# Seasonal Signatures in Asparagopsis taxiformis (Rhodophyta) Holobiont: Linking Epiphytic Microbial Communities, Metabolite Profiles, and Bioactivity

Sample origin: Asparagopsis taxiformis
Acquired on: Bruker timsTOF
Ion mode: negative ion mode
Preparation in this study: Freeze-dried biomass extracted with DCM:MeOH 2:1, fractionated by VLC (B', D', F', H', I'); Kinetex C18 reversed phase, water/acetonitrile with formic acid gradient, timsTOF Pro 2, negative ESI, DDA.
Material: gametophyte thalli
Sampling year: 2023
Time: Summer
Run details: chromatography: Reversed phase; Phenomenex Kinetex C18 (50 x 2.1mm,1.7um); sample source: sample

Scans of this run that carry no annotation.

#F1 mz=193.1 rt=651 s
strong (>30%): 175.1 176.9

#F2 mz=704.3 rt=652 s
strong (>30%): 312.3 641.6 642.6 643.6
medium (5-30%): 126.9 300.3 313.3 642.9 644.6

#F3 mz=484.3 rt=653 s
strong (>30%): 312.3

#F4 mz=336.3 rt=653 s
strong (>30%): 336.3

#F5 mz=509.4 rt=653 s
strong (>30%): 193.1 241.2 363.2 364.2 433.3 509.3

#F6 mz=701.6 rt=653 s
strong (>30%): 641.6 642.6
medium (5-30%): 312.3 643.6
weak (<5%): 496.3

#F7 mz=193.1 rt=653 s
strong (>30%): 176.9 178.1

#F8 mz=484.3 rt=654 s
strong (>30%): 312.3

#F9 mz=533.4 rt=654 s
strong (>30%): 473.4 474.4
medium (5-30%): 475.4
weak (<5%): 533.4

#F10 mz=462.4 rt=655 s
strong (>30%): 112.0 166.1 184.1 462.4
medium (5-30%): 111.8 126.9 140.1 149.1 175.1 193.1 419.4

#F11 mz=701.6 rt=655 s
strong (>30%): 641.6 642.6
medium (5-30%): 312.3 643.6

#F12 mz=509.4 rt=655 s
strong (>30%): 126.9 178.1 363.2 365.2 433.3 509.3

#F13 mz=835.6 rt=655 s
strong (>30%): 255.2 301.2
medium (5-30%): 126.9 253.1 256.2 302.2 491.3 537.3 775.5
weak (<5%): 303.2 492.3 538.3 776.5 787.7 835.6

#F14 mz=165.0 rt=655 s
strong (>30%): 149.0
medium (5-30%): 150.0

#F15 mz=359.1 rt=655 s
strong (>30%): 359.1
medium (5-30%): 116.9 211.0 265.0 281.0 299.0 343.0

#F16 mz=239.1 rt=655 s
strong (>30%): 221.1
medium (5-30%): 153.0 203.1 219.1 222.1 223.0 223.0 224.0

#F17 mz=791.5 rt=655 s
strong (>30%): 116.9 126.9 491.1 791.5

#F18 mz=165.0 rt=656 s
strong (>30%): 149.0
medium (5-30%): 148.9 150.0

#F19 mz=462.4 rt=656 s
strong (>30%): 112.0 166.1 184.1 462.4
medium (5-30%): 122.1 125.1 149.1 167.1 175.1 176.1 193.1 419.4

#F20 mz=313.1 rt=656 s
strong (>30%): 126.9 255.2 264.3

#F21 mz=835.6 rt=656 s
strong (>30%): 255.2 301.2
medium (5-30%): 253.1 256.2 302.2 491.3 537.3 775.5 776.5
weak (<5%): 126.9 538.3 787.7

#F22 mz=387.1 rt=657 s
strong (>30%): 149.0 165.0

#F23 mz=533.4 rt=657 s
strong (>30%): 473.4 474.4
medium (5-30%): 475.4 533.3

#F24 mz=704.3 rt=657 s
strong (>30%): 642.6 643.6
medium (5-30%): 312.3 641.6 642.5 644.6
weak (<5%): 126.9 324.3 642.7

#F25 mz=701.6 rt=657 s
strong (>30%): 641.6 642.6
medium (5-30%): 312.3 643.6

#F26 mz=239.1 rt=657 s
strong (>30%): 221.1 223.0
medium (5-30%): 143.3 153.0 222.1

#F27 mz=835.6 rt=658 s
strong (>30%): 255.2 301.2
medium (5-30%): 126.9 256.2 302.2 491.3 537.3 775.5
weak (<5%): 253.1

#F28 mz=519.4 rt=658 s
strong (>30%): 473.4 474.4
medium (5-30%): 459.3 475.4

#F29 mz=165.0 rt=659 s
strong (>30%): 149.0

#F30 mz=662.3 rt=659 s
strong (>30%): 531.4 601.5 617.5 618.5
medium (5-30%): 126.9 363.2 364.2 532.4 532.4 602.5 618.6

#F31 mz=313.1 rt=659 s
strong (>30%): 221.1 222.1 254.1 264.3 311.3 313.3

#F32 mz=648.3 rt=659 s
strong (>30%): 126.9

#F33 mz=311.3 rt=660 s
strong (>30%): 311.3
weak (<5%): 264.3 311.2

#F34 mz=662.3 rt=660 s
strong (>30%): 363.2 531.4 601.4 617.5
medium (5-30%): 126.9 295.1 312.3 364.2 618.5

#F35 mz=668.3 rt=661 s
strong (>30%): 116.9 126.9 312.3

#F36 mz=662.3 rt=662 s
strong (>30%): 363.2 531.4 617.5 618.5
medium (5-30%): 126.9 312.3 532.4 587.1 601.5 602.5

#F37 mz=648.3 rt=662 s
strong (>30%): 126.9 311.3

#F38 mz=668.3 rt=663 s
strong (>30%): 116.9
medium (5-30%): 126.9 337.3 533.3

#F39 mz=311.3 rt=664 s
strong (>30%): 311.3
medium (5-30%): 311.2
weak (<5%): 221.1

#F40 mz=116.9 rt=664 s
strong (>30%): 100.9 116.9

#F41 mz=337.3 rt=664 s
strong (>30%): 337.3

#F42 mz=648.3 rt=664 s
strong (>30%): 126.9

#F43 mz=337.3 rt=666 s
strong (>30%): 337.3
weak (<5%): 233.1

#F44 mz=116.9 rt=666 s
strong (>30%): 100.9 116.9

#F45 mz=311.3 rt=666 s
strong (>30%): 311.3

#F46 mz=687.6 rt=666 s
strong (>30%): 641.6 642.6 643.6
medium (5-30%): 211.0

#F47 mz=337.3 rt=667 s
strong (>30%): 337.3
weak (<5%): 288.4

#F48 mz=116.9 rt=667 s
strong (>30%): 100.9 116.9

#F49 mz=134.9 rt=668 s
strong (>30%): 134.9

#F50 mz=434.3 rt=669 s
strong (>30%): 312.3 313.3 337.3
medium (5-30%): 139.0 338.3

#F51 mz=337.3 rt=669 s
strong (>30%): 337.3
weak (<5%): 221.2

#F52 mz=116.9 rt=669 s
strong (>30%): 100.9 116.9

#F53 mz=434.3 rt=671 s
strong (>30%): 139.0 312.3 313.3 337.3 338.3

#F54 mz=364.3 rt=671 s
strong (>30%): 219.1 305.2 364.3
medium (5-30%): 126.9 289.2

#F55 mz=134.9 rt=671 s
strong (>30%): 134.9

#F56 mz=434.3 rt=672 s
strong (>30%): 312.3 337.3

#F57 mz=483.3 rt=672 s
strong (>30%): 185.1 186.1
medium (5-30%): 437.3 481.3

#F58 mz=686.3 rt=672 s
strong (>30%): 641.6
medium (5-30%): 126.9 296.3 534.3 642.6

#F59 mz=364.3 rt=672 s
strong (>30%): 219.1 305.2
medium (5-30%): 289.2 364.3

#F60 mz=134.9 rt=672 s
strong (>30%): 134.9
medium (5-30%): 100.9
